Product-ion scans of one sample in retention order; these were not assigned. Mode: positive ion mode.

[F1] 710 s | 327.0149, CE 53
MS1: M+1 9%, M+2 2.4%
{62.9819, 3} {70.0651, 1} {81.9265, 1} {92.0029, 3}
{106.9034, 1} {123.0070, 1} {130.0560, 1} {141.9416, 2}
{150.0182, 1} {173.0298, 8} {191.0405, 100} {259.0281, 3}
{279.0197, 1} {281.0105, 2}

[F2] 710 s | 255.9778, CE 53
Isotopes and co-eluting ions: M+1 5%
{92.0020, 2} {120.0034, 100} {187.9908, 2} {196.1514, 1}

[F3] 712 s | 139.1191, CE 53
{58.0017, 2} {74.0866, 8} {92.1104, 100}

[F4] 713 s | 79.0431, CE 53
{51.1948, 4} {52.0186, 100} {61.3180, 6} {65.4739, 4}
{68.6413, 5} {70.4553, 4} {79.0424, 12}

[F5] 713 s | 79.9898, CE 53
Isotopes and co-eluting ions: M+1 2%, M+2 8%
{51.8072, 100} {52.4600, 83} {56.3937, 100} {66.8988, 93}

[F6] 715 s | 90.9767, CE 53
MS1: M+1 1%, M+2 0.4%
{50.0155, 14} {71.0686, 10} {73.0843, 100} {74.9129, 8}

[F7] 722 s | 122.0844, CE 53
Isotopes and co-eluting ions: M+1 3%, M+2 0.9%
{75.0757, 100} {95.0493, 1} {105.0700, 7} {122.0845, 19}

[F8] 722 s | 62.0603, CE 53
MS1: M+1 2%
{50.2709, 4} {50.5251, 4} {50.8132, 4} {51.1286, 4}
{51.2394, 4} {51.7987, 4} {55.3217, 4} {55.7252, 4}
{56.5222, 4} {56.6489, 4} {57.0581, 4} {57.7590, 4}
{58.0876, 4} {58.5036, 4} {59.2005, 4} {60.5020, 4}
{62.0603, 100}

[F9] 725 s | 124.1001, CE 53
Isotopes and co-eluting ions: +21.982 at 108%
{53.9422, 2} {59.0680, 26} {59.0881, 2} {61.0647, 6}
{77.0913, 100} {124.1005, 4}

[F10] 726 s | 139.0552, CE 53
{74.0867, 8} {77.0275, 30} {81.0336, 3} {91.9998, 2}
{92.0053, 3} {92.0465, 22} {92.1104, 100} {98.0599, 3}
{99.8907, 2} {121.0397, 4} {122.0597, 4} {122.0681, 5}

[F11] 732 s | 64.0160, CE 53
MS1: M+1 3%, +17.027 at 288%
{55.5258, 53} {64.0184, 100}

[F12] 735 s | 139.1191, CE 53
{74.0867, 7} {77.0274, 7} {92.0466, 5} {92.1104, 100}
{122.0605, 4} {139.1202, 2}

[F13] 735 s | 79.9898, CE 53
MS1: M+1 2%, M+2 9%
{74.7232, 100}

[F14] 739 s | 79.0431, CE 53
{52.0186, 100} {57.1328, 4} {63.9887, 5} {64.5269, 5}
{79.0422, 10}

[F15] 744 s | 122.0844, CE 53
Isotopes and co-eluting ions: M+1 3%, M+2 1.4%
{75.0757, 100} {79.0544, 2} {95.0494, 1} {105.0701, 10}
{122.0846, 19}

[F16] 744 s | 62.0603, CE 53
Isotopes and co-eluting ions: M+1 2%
{50.9281, 5} {52.0154, 5} {55.1512, 5} {62.0604, 100}

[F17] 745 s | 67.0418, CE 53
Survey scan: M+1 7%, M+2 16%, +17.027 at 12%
{58.6634, 55} {67.0419, 100}

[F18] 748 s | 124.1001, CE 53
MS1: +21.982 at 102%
{57.0649, 3} {59.0681, 25} {77.0913, 100}

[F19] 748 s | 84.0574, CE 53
{53.2039, 56} {56.0499, 100} {56.1884, 74} {58.6770, 61}
{62.4054, 63} {68.7215, 67}

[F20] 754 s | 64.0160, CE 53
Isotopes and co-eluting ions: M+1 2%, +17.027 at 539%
{63.7450, 41} {64.0185, 100}

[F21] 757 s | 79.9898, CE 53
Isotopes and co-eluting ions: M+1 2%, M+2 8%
{53.0029, 84} {57.3895, 100} {57.7336, 81} {58.8314, 72}
{72.9833, 70}

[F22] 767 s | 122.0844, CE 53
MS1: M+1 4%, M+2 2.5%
{75.0757, 100} {79.0542, 2} {95.0490, 1} {103.0542, 1}
{104.0706, 2} {105.0699, 13} {122.0844, 17}

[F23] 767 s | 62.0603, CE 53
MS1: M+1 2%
{52.6814, 4} {62.0603, 100}

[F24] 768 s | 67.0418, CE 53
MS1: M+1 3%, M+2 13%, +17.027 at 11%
{54.3003, 88} {62.5624, 100}

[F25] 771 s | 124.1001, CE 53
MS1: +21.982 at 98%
{53.0284, 4} {59.0681, 31} {61.0647, 5} {68.9310, 5}
{69.0205, 5} {77.0913, 100} {91.9987, 10} {92.0050, 16}
{97.0015, 5}

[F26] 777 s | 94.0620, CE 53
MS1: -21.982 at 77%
{52.0186, 30} {66.2343, 20} {69.1934, 22} {71.3281, 24}
{94.0622, 100}

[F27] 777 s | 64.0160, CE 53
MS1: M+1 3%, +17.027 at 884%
{51.2319, 34} {64.0183, 100}

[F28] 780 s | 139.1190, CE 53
{61.0646, 1} {65.9172, 1} {74.0867, 10} {77.0271, 1}
{92.1103, 100} {121.0395, 3} {139.1195, 3}

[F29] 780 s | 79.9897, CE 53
{50.8348, 83} {52.0184, 75} {61.0218, 74} {63.5464, 81}
{64.9400, 72} {73.9579, 100}

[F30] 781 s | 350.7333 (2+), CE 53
{51.2085, 2} {52.7653, 2} {55.0545, 14} {56.0497, 6}
{60.0810, 10} {67.0544, 3} {72.0809, 52} {73.6012, 2}
{76.0171, 3} {78.2981, 2} {82.2580, 2} {84.0444, 14}
{84.0808, 27} {86.0965, 100} {92.0024, 10} {130.0864, 10}
{143.1177, 7} {145.4937, 3} {160.0006, 3} {173.5216, 3}
{185.1650, 26} {189.1594, 4} {213.1600, 25} {350.7341, 24}
{356.7912, 3} {359.2656, 10} {488.3083, 47} {587.3716, 6}

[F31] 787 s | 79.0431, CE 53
{50.4559, 5} {52.0187, 100} {53.3762, 5} {74.7195, 6}

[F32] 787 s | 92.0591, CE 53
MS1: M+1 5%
{63.0711, 91} {66.5206, 87} {74.0867, 100} {85.4542, 93}

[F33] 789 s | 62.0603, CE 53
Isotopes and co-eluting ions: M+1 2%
{62.0604, 100}

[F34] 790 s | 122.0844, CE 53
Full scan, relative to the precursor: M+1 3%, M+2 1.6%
{75.0757, 100} {79.0543, 2} {95.0494, 2} {103.0547, 2}
{105.0371, 3} {105.0700, 17} {122.0845, 17}

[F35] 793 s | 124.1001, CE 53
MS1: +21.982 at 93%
{52.9506, 3} {56.9233, 3} {59.0680, 35} {61.0646, 6}
{77.0913, 100} {81.0530, 6}

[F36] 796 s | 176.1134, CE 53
{57.0524, 3} {70.0653, 5} {71.0493, 3} {74.9233, 1}
{85.0744, 5} {98.0780, 9} {100.0935, 4} {101.0695, 15}
{111.0812, 52} {114.0725, 2} {129.1047, 100} {130.0973, 3}
{140.0798, 3} {158.1571, 2} {176.1151, 2}

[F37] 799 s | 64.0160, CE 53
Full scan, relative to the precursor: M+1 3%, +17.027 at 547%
{64.0185, 100}

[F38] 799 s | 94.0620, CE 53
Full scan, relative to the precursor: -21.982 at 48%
{52.0186, 88} {57.0903, 32} {70.2323, 32} {92.0029, 100}

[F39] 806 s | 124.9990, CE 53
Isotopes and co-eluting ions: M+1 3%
{60.0569, 100} {78.0673, 98} {84.0444, 25} {107.0654, 21}

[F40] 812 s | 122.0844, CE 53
{75.0757, 100} {79.0542, 1} {105.0700, 6} {122.0845, 19}

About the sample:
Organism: Mus musculus
MS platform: Thermo Q Exactive Orbitrap
Sample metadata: material: duodenum intestinal content; time: 4 h after injection; treatment: vehicle (saline); chromatography: HILIC; Merck SeQuant ZIC-HILIC (150 x 2.1 mm, 5 µm); treatment group: Vehicle; sample source: Intestinal content
Dataset: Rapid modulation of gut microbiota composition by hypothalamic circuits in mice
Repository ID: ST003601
